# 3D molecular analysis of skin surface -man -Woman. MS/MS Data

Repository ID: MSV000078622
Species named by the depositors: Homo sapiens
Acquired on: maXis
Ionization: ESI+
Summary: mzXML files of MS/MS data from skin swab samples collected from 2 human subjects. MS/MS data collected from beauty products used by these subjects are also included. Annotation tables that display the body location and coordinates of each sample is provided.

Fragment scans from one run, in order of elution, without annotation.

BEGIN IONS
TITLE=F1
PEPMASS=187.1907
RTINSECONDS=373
185.1512 80
185.1122 52
181.9623 80
169.9711 80
165.8025 41
164.1440 86
163.9339 100
160.9554 59
147.9251 55
133.9715 70
131.0786 66
126.0525 54
120.9867 59
116.9890 25
116.9696 86
115.0559 80
END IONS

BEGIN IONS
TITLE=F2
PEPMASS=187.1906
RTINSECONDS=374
157.1015 81
142.0771 69
141.9372 58
141.0686 92
131.0832 98
116.0505 65
91.0509 100
END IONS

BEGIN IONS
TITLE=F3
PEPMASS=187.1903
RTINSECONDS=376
185.1024 87
173.1294 30
170.1785 30
158.0995 96
157.1014 74
143.9926 70
131.0831 100
129.0658 87
125.9854 98
116.9717 87
114.9513 24
END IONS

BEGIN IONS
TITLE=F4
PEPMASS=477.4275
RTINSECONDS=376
475.1922 61
453.0591 59
447.2968 68
380.1724 47
351.0371 63
343.1198 75
305.0511 75
301.9212 73
277.2015 75
261.1848 66
248.8954 24
248.0048 41
234.1449 100
208.9357 61
144.9276 71
133.8977 76
END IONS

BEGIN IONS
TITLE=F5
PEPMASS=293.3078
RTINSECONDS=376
291.2278 19
291.1497 25
291.0038 24
280.8473 6
276.0466 24
274.2183 25
267.2779 27
254.0635 20
252.1674 15
252.0379 18
250.9966 24
250.1148 18
248.2148 18
226.9453 28
214.8234 12
209.1198 41
161.1447 37
161.0386 31
160.1337 100
149.0257 23
142.1245 41
130.0010 51
114.0890 33
110.8710 9
END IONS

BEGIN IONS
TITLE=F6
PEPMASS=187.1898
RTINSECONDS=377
172.1360 28
163.9400 89
145.9546 100
130.9966 87
116.9266 83
END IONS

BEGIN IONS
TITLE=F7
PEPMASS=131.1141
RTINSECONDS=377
128.0574 100
118.0458 73
117.0643 37
117.0449 86
116.0622 81
104.0490 54
98.9577 56
91.0527 97
86.1149 93
END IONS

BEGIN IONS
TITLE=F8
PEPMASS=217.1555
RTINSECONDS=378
215.0801 64
215.0549 100
179.1444 69
130.0056 69
END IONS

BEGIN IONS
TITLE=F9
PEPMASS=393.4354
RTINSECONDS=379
391.3331 88
372.8493 77
333.1617 29
331.1854 50
327.8266 48
311.9357 94
311.0683 62
302.1325 60
286.8882 27
255.9607 100
250.1781 69
236.9668 94
88.0124 62
END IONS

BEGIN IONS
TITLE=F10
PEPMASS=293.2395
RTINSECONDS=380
274.2200 16
273.2212 17
226.9654 22
213.8973 19
194.1267 15
173.9788 20
161.1347 18
161.0590 3
160.1324 100
157.0816 23
155.0683 22
155.0435 19
140.1053 16
END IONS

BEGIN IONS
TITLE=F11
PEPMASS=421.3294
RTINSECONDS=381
419.2347 39
407.0703 41
404.1772 50
384.1283 41
380.1068 45
359.9619 36
338.8986 16
334.8889 50
305.1452 43
293.1682 100
290.1596 63
288.9205 59
286.9103 66
277.2515 41
260.8990 47
247.0816 46
218.9198 30
216.9167 62
187.0676 30
166.9832 49
154.0887 63
150.9729 68
END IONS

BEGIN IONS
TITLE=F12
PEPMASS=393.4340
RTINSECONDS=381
391.6952 7
391.2070 15
386.3191 11
373.1409 37
370.0921 9
368.1388 44
355.1414 44
354.9251 39
351.1829 23
347.1009 25
335.1948 26
334.9836 30
325.2236 25
319.1063 26
293.1744 100
283.1161 56
265.1487 37
264.1097 31
239.8853 34
237.1141 39
201.1104 10
190.1032 20
END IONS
